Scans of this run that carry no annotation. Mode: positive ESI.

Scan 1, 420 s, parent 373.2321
{61.0883 3.0; 90.9765 99.1; 91.9247 6.8; 120.9320 3.6; 327.1648 5.2; 327.2266 100.0; 328.2296 26.0}

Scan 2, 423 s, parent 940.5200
{57.0707 3.5; 67.0548 3.4; 71.0735 4.4; 71.0861 2.8; 81.0704 4.6; 86.0964 57.3; 91.0548 3.1; 95.0860 4.0; 133.1017 2.2; 146.9818 100.0; 218.0898 2.6; 313.2768 3.6; 554.7658 2.6; 567.9218 2.8; 621.4959 11.7; 622.4935 3.7; 623.5156 4.8; 745.4901 4.4; 806.5772 3.9}

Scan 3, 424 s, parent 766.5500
{86.0964 18.7; 125.0011 4.0; 146.9817 15.8; 184.0504 2.7; 184.0733 100.0; 185.0789 3.0}

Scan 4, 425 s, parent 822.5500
{51.0379 4.7; 86.0965 51.9; 91.9275 11.4; 143.1193 11.5; 146.9835 35.7; 184.0735 100.0; 235.8392 7.4; 391.9217 6.9; 492.0000 6.4; 552.2192 6.6}

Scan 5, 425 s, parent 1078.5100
{50.0807 4.1; 67.0544 4.7; 67.0892 6.4; 86.0972 38.1; 91.9249 17.4; 146.9816 100.0; 391.8737 6.0; 533.0864 6.6; 722.4974 7.4; 924.9547 7.5; 930.1474 6.5}

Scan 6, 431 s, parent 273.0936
{68.0499 0.6; 73.0310 0.5; 91.9253 0.8; 150.1048 2.9; 181.7878 0.6; 204.8511 0.7; 233.0772 1.0; 235.2942 0.7; 273.0938 100.0}

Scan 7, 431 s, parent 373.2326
{50.0434 2.8; 62.9628 4.2; 90.9765 100.0; 91.9248 8.2; 91.9296 4.2; 98.1015 3.5; 103.0766 5.0; 183.0496 4.4; 298.8511 4.9; 327.2265 96.5; 328.2362 24.7}

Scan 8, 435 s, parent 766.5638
{86.0964 13.7; 124.9999 4.9; 146.9819 10.8; 184.0511 3.2; 184.0734 100.0; 185.0791 2.4}

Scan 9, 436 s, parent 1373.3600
{73.0474 13.4; 86.0969 18.1; 91.0573 100.0; 91.9259 8.5; 146.9835 46.6; 167.0573 25.6; 284.9814 8.3; 285.0112 14.7; 287.0114 9.3; 299.0659 32.1; 300.0641 12.4; 301.0610 9.4; 355.0766 35.0; 356.0744 14.4; 357.0742 41.8; 359.0342 28.6; 360.0350 30.3; 361.0310 25.1; 431.0925 9.0; 499.1037 7.3; 785.2360 8.0; 827.9363 8.5}

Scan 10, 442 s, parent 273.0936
{91.9272 1.8; 150.1046 3.2; 157.8887 0.7; 203.1681 0.7; 273.0939 100.0}

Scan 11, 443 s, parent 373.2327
{63.9693 3.3; 72.0646 3.5; 84.8892 3.3; 90.9765 83.4; 91.9268 4.8; 111.8995 3.5; 158.9646 3.0; 272.9131 3.4; 327.2265 100.0; 328.2352 23.4; 373.2371 22.0}

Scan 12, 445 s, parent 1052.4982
{57.0704 2.9; 67.0550 3.3; 71.0863 4.5; 79.0553 2.7; 81.0708 3.9; 85.1018 4.4; 86.0964 46.3; 91.9270 3.8; 95.0859 4.6; 118.9438 2.5; 136.8997 2.4; 146.9819 100.0; 305.9503 3.3; 360.2289 3.2; 597.4965 12.3; 663.9974 2.9; 721.4853 3.9; 772.0331 3.1; 780.5607 4.5; 781.5876 5.6; 925.1888 3.7; 988.7808 3.5}

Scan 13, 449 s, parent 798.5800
{64.9893 2.4; 86.0964 29.7; 87.1003 2.5; 125.0007 3.0; 143.1194 10.7; 146.9822 19.5; 163.8124 2.4; 184.0733 100.0; 185.0795 10.7; 671.3901 2.9}

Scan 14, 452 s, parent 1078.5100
{56.9956 4.0; 86.0963 48.2; 91.9232 6.5; 91.9281 11.5; 146.9817 100.0; 149.0042 6.5; 470.1170 6.2; 476.7260 6.5; 574.2732 7.1; 807.5832 7.3; 982.8237 7.4}

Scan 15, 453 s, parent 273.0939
{61.0721 0.7; 69.8930 0.7; 91.9271 1.1; 138.1835 0.9; 150.1042 3.1; 188.9686 0.9; 201.1668 0.8; 233.0792 1.1; 273.0936 100.0}

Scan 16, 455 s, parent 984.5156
{54.9840 2.2; 55.0552 2.9; 58.8927 2.4; 67.0547 3.6; 71.0866 3.1; 78.0979 2.4; 79.0548 2.3; 81.0703 4.8; 85.1018 3.6; 86.0964 43.1; 91.9266 4.5; 95.0864 3.8; 111.1195 3.0; 146.9817 100.0; 186.0733 2.7; 496.4201 3.2; 547.5612 2.9; 597.4960 14.8; 780.5670 12.8}

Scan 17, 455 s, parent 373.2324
{72.9952 4.2; 79.0846 4.0; 90.9765 100.0; 91.9246 6.5; 327.2262 90.5; 328.2304 30.2; 373.2379 10.2}

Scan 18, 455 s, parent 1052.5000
{54.9739 2.8; 68.0043 3.4; 81.0702 4.5; 86.0964 38.9; 95.0860 4.5; 97.1019 3.5; 146.9816 100.0; 206.1343 3.5; 342.9570 3.8; 440.2018 3.9; 597.4962 14.3; 598.4932 4.8; 649.8273 4.3; 721.4856 4.9; 749.9716 3.7; 780.5594 5.8; 781.5637 5.1; 946.4463 4.1}

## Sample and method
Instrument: Q Exactive
Run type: blank
Method: C18 RP-UHPLC, positive mode, Q Exactive
Title: ONR HumanStudy
